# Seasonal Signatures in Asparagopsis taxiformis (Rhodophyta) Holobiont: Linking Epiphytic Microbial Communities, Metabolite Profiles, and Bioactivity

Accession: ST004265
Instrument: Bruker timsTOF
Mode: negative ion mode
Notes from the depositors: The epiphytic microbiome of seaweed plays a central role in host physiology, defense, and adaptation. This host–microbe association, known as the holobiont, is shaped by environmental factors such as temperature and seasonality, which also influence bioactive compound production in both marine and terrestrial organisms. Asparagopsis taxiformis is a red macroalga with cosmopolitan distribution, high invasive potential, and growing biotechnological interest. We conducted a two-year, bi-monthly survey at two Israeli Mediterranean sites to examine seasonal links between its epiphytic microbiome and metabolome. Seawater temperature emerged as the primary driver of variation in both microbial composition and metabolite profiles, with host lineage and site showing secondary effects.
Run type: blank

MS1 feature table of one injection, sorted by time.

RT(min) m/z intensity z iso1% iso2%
1.90 311.893 1.1e3 - - -
1.98 370.889 1.4e3 - - -
2.02 291.896 1.6e3 - - -
2.02 270.943 1.6e3 - - -
2.04 388.835 1.3e3 - - -
2.05 204.971 1.6e3 - - -
2.07 198.954 1.2e3 - - -
2.16 341.869 1.4e3 - - -
2.17 322.864 1.3e3 - - -
2.24 174.993 1.5e3 - - -
2.24 364.874 1.5e3 - - -
2.26 204.913 1.6e3 - - -
2.26 246.931 1.2e3 - - -
2.28 344.878 1.6e3 - - -
2.29 361.867 1.5e3 - - -
2.29 244.906 1.3e3 - - -
2.45 198.954 1.2e3 - - -
2.50 304.919 1.1e3 - - -
2.53 270.943 1.5e3 - - -
2.58 364.874 1.3e3 - - -
2.60 140.978 1.3e3 - - -
2.69 116.951 1.3e3 - - -
2.76 344.878 1.1e3 - - -
2.77 361.866 1.3e3 - - -
2.81 346.848 1.2e3 - - -
2.89 204.914 1.5e3 - - -
2.89 116.951 1.3e3 - - -
2.91 376.907 1.2e3 - - -
2.93 388.834 1.2e3 - - -
2.94 310.878 1.4e3 - - -
2.94 174.993 1.3e3 - - -
3.08 270.943 1.5e3 - - -
3.18 370.889 1.2e3 - - -
3.20 346.847 1.1e3 - - -
3.27 310.878 1.3e3 - - -
3.30 414.848 1.4e3 - - -
3.48 310.935 1.2e3 - - -
3.56 255.901 1.5e3 - - -
3.63 304.918 1.3e3 - - -
3.66 246.930 1.6e3 - - -
3.72 410.883 1.1e3 - - -
3.75 388.835 1.6e3 - - -
3.80 346.847 1.4e3 - - -
3.84 456.834 1.1e3 - - -
3.89 369.856 1.2e3 - - -
4.01 344.855 1.2e3 - - -
4.01 255.901 1.2e3 - - -
4.11 528.801 1.3e3 - - -
4.11 304.918 1.1e3 - - -
4.16 116.951 1.6e3 - - -
4.16 447.834 1.6e3 - - -
4.20 198.954 1.3e3 - - -
4.20 528.801 1.3e3 - - -
4.25 381.869 1.2e3 - - -
4.28 264.908 1.1e3 - - -
4.33 520.814 1.5e3 - - -
4.37 447.834 1.5e3 - - -
4.37 166.957 1.3e3 - - -
4.39 246.930 1.6e3 - - -
4.42 201.026 1.2e3 - - -
4.45 606.781 1.5e3 - - -
4.45 370.889 1.4e3 - - -
4.45 198.954 1.1e3 - - -
4.51 410.826 1.6e3 - - -
4.51 372.862 1.4e3 - - -
4.54 344.854 1.4e3 - - -
4.59 246.943 1.3e3 - - -
4.63 556.804 1.2e3 - - -
4.64 144.965 1.2e3 - - -
4.66 540.811 1.3e3 - - -
4.76 381.869 1.2e3 - - -
4.78 470.838 1.5e3 - - -
4.80 522.806 1.3e3 - - -
4.99 458.830 1.4e3 - - -
5.04 264.926 1.4e3 - - -
5.09 450.818 1.4e3 - - -
5.11 546.824 1.2e3 - - -
5.16 142.996 1.5e3 - - -
5.21 464.909 1.4e3 - - -
5.23 453.918 1.2e3 - - -
5.23 222.068 1.2e3 - - -
5.26 161.100 1.3e3 - - -
5.28 447.009 1.4e3 - - -
5.30 391.932 1.5e3 - - -
5.48 114.934 1.2e3 - - -
5.50 310.174 1.2e3 - - -
5.64 528.803 1.2e3 - - -
5.72 520.816 1.5e3 - - -
5.76 410.826 1.5e3 - - -
5.78 246.930 1.3e3 - - -
5.83 467.833 1.5e3 - - -
5.83 478.827 1.3e3 - - -
5.84 609.790 1.5e3 - - -
5.84 344.854 9.9e2 - - -
5.88 405.847 1.5e3 - - -
5.91 361.869 1.5e3 - - -
5.96 335.900 1.2e3 - - -
5.98 237.099 1.4e3 - - -
5.98 475.822 1.2e3 - - -
6.02 576.803 1.6e3 - - -
